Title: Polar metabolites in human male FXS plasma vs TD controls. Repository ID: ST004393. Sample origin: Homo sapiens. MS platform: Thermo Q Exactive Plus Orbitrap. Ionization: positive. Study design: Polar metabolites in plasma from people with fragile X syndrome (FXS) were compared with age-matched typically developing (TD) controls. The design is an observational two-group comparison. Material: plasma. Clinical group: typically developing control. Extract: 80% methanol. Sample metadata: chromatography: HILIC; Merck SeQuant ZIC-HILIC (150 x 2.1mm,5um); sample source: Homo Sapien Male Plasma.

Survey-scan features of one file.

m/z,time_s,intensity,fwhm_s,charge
132.121,583,8.4e4,66,-
966.660,583,7.9e4,14,-
179.118,583,7.4e4,62,-
250.176,583,7.3e4,48,-
326.228,583,6.1e4,49,-
966.832,583,6.0e4,13,-
118.065,583,5.8e4,39,-
180.113,583,5.7e4,13,-
339.264,583,5.5e4,9,-
142.086,583,5.5e4,48,-
212.118,583,4.4e4,10,-
129.055,583,4.3e4,7,-
71.061,583,4.0e4,10,-
203.175,584,3.4e5,99,-
213.123,584,2.6e5,74,-
165.102,584,1.8e5,72,-
183.113,584,1.4e5,85,-
959.437,584,1.3e5,19,-
76.076,584,1.1e5,78,-
131.082,584,9.7e4,27,-
118.090,584,8.5e4,61,-
123.092,584,8.0e4,79,-
249.144,584,7.7e4,68,-
131.162,584,7.4e4,56,-
70.066,586,5.3e5,102,-
195.113,586,3.9e5,65,-
177.102,586,2.6e5,82,-
161.128,586,8.9e4,62,-
166.086,586,8.0e4,69,-
188.139,586,7.4e4,43,-
112.095,586,7.1e4,55,-
191.081,586,6.4e4,43,-
166.134,586,5.6e4,36,-
175.086,586,5.3e4,13,-
161.096,586,5.2e4,22,-
220.925,587,1.3e5,63,-
966.717,587,1.2e5,12,-
181.097,587,1.1e5,91,-
156.113,587,9.5e4,78,-
162.102,587,8.7e4,35,-
122.071,587,7.3e4,55,-
163.112,587,6.4e4,52,-
170.081,587,5.0e4,22,-
218.129,587,4.9e4,16,-
104.103,589,1.8e5,19,-
105.107,589,9.1e4,13,-
143.118,589,6.0e4,46,-
248.196,589,5.6e4,26,-
91.095,589,5.2e4,16,-
104.096,590,1.1e5,9,-
979.830,590,1.0e5,13,-
133.076,590,8.7e4,63,-
173.092,590,7.5e4,66,-
119.060,590,5.7e4,29,-
171.076,590,4.8e4,16,-
187.144,590,4.7e4,13,-
208.144,592,9.4e4,76,-
82.014,592,9.2e4,71,-
218.984,592,8.9e4,23,-
230.140,592,7.7e4,53,-
979.941,593,7.2e4,12,-
140.071,593,6.2e4,24,-
166.064,594,5.1e4,33,-
205.154,597,2.0e5,19,-
221.186,597,9.5e4,17,-
182.084,597,9.0e4,16,-
295.150,599,1.8e5,12,-
339.037,599,1.7e5,16,-
124.041,599,1.4e5,56,-
88.079,599,7.8e4,7,-
337.171,600,2.9e5,13,-
429.979,600,2.4e5,24,-
203.006,600,9.7e4,62,-
104.073,600,8.0e4,12,-
143.039,600,7.5e4,59,-
720.970,602,1.5e5,13,-
851.930,604,1.9e5,7,-
309.165,604,1.5e5,14,-
119.086,604,8.8e4,30,-
758.287,606,1.2e5,10,-
826.817,607,9.6e4,12,-
778.604,607,8.6e4,12,-
780.796,609,1.2e5,13,-
139.050,609,9.0e4,12,-
73.077,612,1.0e5,84,-
759.859,613,4.0e5,9,-
427.095,613,2.9e5,14,-
777.490,615,1.0e5,14,-
94.065,616,5.5e5,17,-
803.249,616,2.3e5,17,-
739.915,617,2.2e5,10,-
803.334,617,2.2e5,12,-
780.995,617,2.1e5,22,-
107.061,617,7.4e4,10,-
780.854,619,2.5e5,10,-
370.073,619,1.8e5,10,-
759.912,619,1.4e5,19,-
780.908,620,3.2e5,12,-
760.021,620,1.5e5,16,-
193.097,620,9.7e4,104,-
151.096,623,1.0e5,98,-
137.059,623,8.4e4,9,-
88.079,623,7.4e4,16,-
739.943,625,2.4e5,19,-
779.221,625,1.4e5,10,-
231.134,625,9.3e4,163,-
105.122,625,7.9e4,17,-
99.056,625,7.9e4,7,-
304.161,626,1.4e5,10,-
759.860,626,1.1e5,10,-
142.948,626,1.0e5,66,-
191.186,626,9.8e4,29,-
218.984,626,8.7e4,32,-
826.966,628,1.3e5,16,-
98.060,628,7.1e4,12,-
759.829,629,1.6e5,10,-
780.795,630,1.4e5,12,-
276.155,630,9.8e4,7,-
851.991,632,1.2e5,12,-
779.716,632,1.1e5,14,-
119.118,632,8.8e4,25,-
134.117,632,8.1e4,22,-
118.091,632,7.8e4,23,-
73.077,633,1.1e5,22,-
106.100,633,1.0e5,22,-
298.197,633,9.0e4,19,-
158.129,635,2.2e5,22,-
223.165,635,7.3e4,16,-
119.085,635,6.5e4,10,-
166.086,636,7.1e4,10,-
906.763,638,1.1e5,9,-
107.061,638,8.0e4,10,-
759.801,639,9.1e4,12,-
851.837,639,8.4e4,9,-
101.071,643,6.7e4,14,-
315.079,645,4.0e5,7,-
164.920,645,9.5e4,24,-
185.092,646,7.7e4,142,-
164.092,646,6.5e4,53,-
112.076,648,6.9e4,16,-
160.060,649,2.4e5,14,-
142.938,649,2.1e5,20,-
132.066,649,1.9e5,17,-
218.974,649,1.2e5,20,-
118.090,649,7.9e4,19,-
220.916,649,7.6e4,12,-
119.085,651,6.2e4,24,-
134.081,651,5.8e4,14,-
202.997,653,1.1e5,22,-
292.942,653,1.1e5,10,-
249.144,653,7.3e4,27,-
339.264,653,7.2e4,36,-
657.234,655,1.2e5,33,-
262.887,655,9.7e4,16,-
107.061,655,6.4e4,61,-
780.938,658,1.8e5,13,-
222.116,658,1.3e5,20,-
178.133,661,5.5e4,29,-
193.133,661,5.3e4,23,-
124.041,662,1.2e5,7,-
118.091,662,7.6e4,22,-
256.030,662,7.5e4,14,-
129.055,662,4.4e4,10,-
316.190,664,7.4e4,25,-
297.057,664,5.7e4,10,-
199.108,664,5.6e4,7,-
141.121,664,5.6e4,9,-
127.087,665,4.8e5,19,-
274.092,666,1.3e5,35,-
164.128,666,9.5e4,25,-
236.998,668,1.0e5,27,-
154.097,668,5.1e4,13,-
161.165,669,5.6e4,61,-
138.066,669,5.4e4,33,-
101.071,669,5.1e4,16,-
259.190,669,4.6e4,10,-
88.079,671,7.0e4,13,-
111.044,671,6.1e4,22,-
142.086,671,5.3e4,13,-
153.066,672,6.6e4,45,-
292.102,672,4.8e4,10,-
126.103,674,3.6e5,54,-
182.165,674,6.4e4,97,-
141.121,675,4.5e4,12,-
86.097,677,4.5e5,40,-
118.091,677,7.5e4,14,-
119.086,677,7.0e4,19,-
375.937,677,4.7e4,9,-
114.128,678,4.6e4,27,-
255.155,679,5.1e4,14,-
165.113,679,4.3e4,12,-
280.983,682,5.7e4,25,-
311.945,682,4.9e4,32,-
119.085,684,7.7e4,16,-
123.092,684,5.9e4,17,-
127.087,685,5.2e5,36,-
79.042,685,7.0e4,198,-
191.139,687,2.3e5,16,-
177.061,687,1.1e5,14,-
231.181,687,7.0e4,27,-
222.112,687,6.4e4,22,-
173.092,687,5.5e4,32,-
71.069,687,4.7e4,16,-
177.087,688,1.5e5,14,-
196.093,688,6.3e4,9,-
129.055,688,5.4e4,13,-
176.139,690,6.6e4,65,-
188.139,690,4.9e4,7,-
118.091,691,7.6e4,10,-
156.149,691,5.3e4,14,-
312.212,692,1.8e5,126,-
167.154,692,6.5e4,78,-
142.086,692,5.7e4,17,-
134.081,692,5.4e4,46,-
119.060,692,4.5e4,9,-
105.099,694,8.1e4,95,-
159.076,694,6.2e4,9,-
316.190,694,5.5e4,25,-
124.041,695,1.6e5,61,-
119.085,695,7.1e4,10,-
118.065,697,7.1e4,77,-
105.045,698,5.1e4,17,-
101.071,700,7.3e4,41,-
165.113,700,5.6e4,22,-
120.081,700,4.5e4,13,-
140.070,700,4.4e4,14,-
118.090,701,8.2e4,30,-
199.108,701,5.9e4,81,-
140.126,701,5.7e4,26,-
126.091,701,4.8e4,9,-
114.078,704,6.0e4,16,-
189.134,705,1.5e5,22,-
739.838,705,1.0e5,9,-
357.249,705,7.0e4,19,-
186.196,705,6.4e4,111,-
780.991,707,1.2e5,17,-
148.108,707,5.2e4,14,-
119.085,710,8.1e4,14,-
218.984,710,7.3e4,82,-
137.984,710,5.4e4,16,-
211.108,710,4.6e4,17,-
136.097,711,5.4e4,6,-
140.107,711,4.9e4,13,-
144.102,713,8.6e4,65,-
156.149,713,5.4e4,9,-
124.052,713,4.9e4,9,-
203.006,714,8.5e4,82,-
143.118,714,5.3e4,12,-
375.937,717,6.2e4,45,-
255.155,717,5.3e4,9,-
139.106,719,9.3e4,87,-
222.112,719,6.9e4,91,-
259.190,721,6.5e4,30,-
154.086,721,6.1e4,64,-
142.086,723,7.0e4,46,-
126.091,723,5.0e4,23,-
88.079,724,8.6e4,33,-
164.092,724,5.5e4,32,-
165.113,724,4.6e4,9,-
122.006,726,7.0e4,26,-
120.081,726,5.9e4,16,-
137.984,726,5.8e4,23,-
140.126,726,5.0e4,9,-
127.039,726,4.9e4,14,-
239.106,727,2.3e5,6,-
159.076,727,6.6e4,33,-
134.081,729,6.4e4,67,-
89.073,729,6.1e4,88,-
278.903,729,4.5e4,13,-
452.880,730,7.6e4,61,-
123.092,730,5.2e4,17,-
140.070,730,5.1e4,14,-
780.909,732,1.1e5,17,-
119.085,732,9.0e4,14,-
112.095,733,5.9e4,10,-
141.121,733,5.3e4,35,-
105.045,733,5.1e4,10,-
230.140,733,5.1e4,29,-
142.948,734,8.9e4,143,-
781.078,734,7.2e4,16,-
239.149,734,4.9e4,9,-
124.041,736,1.3e5,69,-
124.044,736,4.7e4,7,-
180.087,736,4.3e4,12,-
126.103,737,3.0e5,14,-
136.087,737,5.9e4,82,-
119.060,737,5.4e4,29,-
156.990,737,5.0e4,14,-
161.165,737,4.5e4,7,-
127.087,739,5.3e5,26,-
105.099,739,8.5e4,94,-
177.102,739,5.9e4,23,-
142.123,739,4.8e4,23,-
140.107,739,4.6e4,19,-
138.091,739,4.3e4,14,-
131.081,740,5.0e4,26,-
966.607,742,1.1e5,13,-
105.106,742,8.6e4,45,-
979.830,742,7.7e4,17,-
959.159,742,5.1e4,10,-
166.064,742,4.4e4,14,-
140.070,743,5.3e4,7,-
140.082,743,5.1e4,22,-
915.732,745,8.0e4,16,-
183.113,745,5.2e4,16,-
417.376,745,5.0e4,16,-
780.995,746,7.8e4,10,-
147.076,747,6.8e4,14,-
255.155,747,6.7e4,43,-
230.150,747,6.6e4,7,-
315.187,747,6.2e4,10,-
124.052,747,5.9e4,22,-
231.181,747,5.6e4,13,-
231.069,747,5.1e4,16,-
72.045,747,4.8e4,20,-
112.112,749,5.8e4,19,-
114.128,749,5.0e4,12,-
120.091,749,4.8e4,22,-
169.094,750,1.3e5,17,-
979.719,750,7.5e4,14,-
103.123,750,5.3e4,23,-
129.102,752,5.6e5,36,-
191.102,752,4.3e5,17,-
126.103,752,3.3e5,40,-
191.077,752,3.3e5,20,-
136.106,752,1.6e5,19,-
298.197,752,1.4e5,80,-
915.628,752,1.1e5,7,-
173.128,752,5.6e4,26,-
153.133,753,2.2e5,19,-
226.086,753,1.3e5,17,-
210.108,753,1.3e5,17,-
363.046,753,1.1e5,25,-
89.098,753,9.9e4,17,-
94.065,753,7.0e4,49,-
118.123,753,6.6e4,67,-
246.181,753,5.8e4,14,-
225.052,753,5.3e4,13,-
195.134,753,5.3e4,17,-
209.074,755,7.5e4,20,-
358.218,755,5.1e4,16,-
239.160,756,6.5e4,81,-
316.189,756,6.4e4,30,-
139.106,756,6.1e4,19,-
82.066,756,5.9e4,20,-
966.550,758,1.0e5,17,-
129.139,758,7.0e4,137,-
250.176,758,6.9e4,42,-
156.990,758,5.3e4,14,-
137.071,759,4.2e5,29,-
160.181,759,7.5e4,185,-
111.044,759,7.3e4,230,-
129.055,759,6.6e4,67,-
159.076,762,5.8e4,25,-
225.144,762,4.9e4,10,-
959.492,763,6.9e4,7,-
759.993,765,9.8e4,12,-
959.438,765,8.8e4,6,-
966.439,765,7.4e4,16,-
959.214,765,6.9e4,13,-
140.082,765,5.5e4,13,-
114.128,765,5.4e4,9,-
126.091,765,4.7e4,17,-
114.078,766,4.3e4,7,-
127.087,768,5.4e5,10,-
966.494,768,1.6e5,33,-
179.154,771,6.7e4,27,-
137.984,771,5.4e4,19,-
230.150,771,5.4e4,26,-
142.123,771,5.3e4,19,-
165.102,771,5.2e4,16,-
869.846,772,7.6e4,14,-
915.627,773,1.6e5,14,-
959.325,773,1.2e5,16,-
138.066,773,5.6e4,56,-
112.112,773,5.3e4,26,-
118.089,775,1.7e5,9,-
915.734,775,1.1e5,10,-
908.889,775,1.0e5,12,-
140.126,776,7.0e4,12,-
175.132,778,4.6e4,10,-
175.112,779,1.2e5,27,-
161.096,779,6.0e4,56,-
966.551,781,1.5e5,16,-
292.186,781,1.4e5,90,-
386.206,781,1.1e5,22,-
219.083,781,1.1e5,19,-
966.607,781,9.0e4,26,-
157.108,781,7.4e4,20,-
94.065,781,5.1e4,10,-
331.044,781,4.9e4,30,-
158.092,782,3.3e5,22,-
197.101,782,2.6e5,20,-
146.165,782,1.9e5,126,-
915.786,782,1.2e5,10,-
959.380,782,9.3e4,20,-
107.061,782,6.8e4,136,-
391.052,782,6.3e4,13,-
112.095,782,5.2e4,64,-
176.116,784,4.0e5,22,-
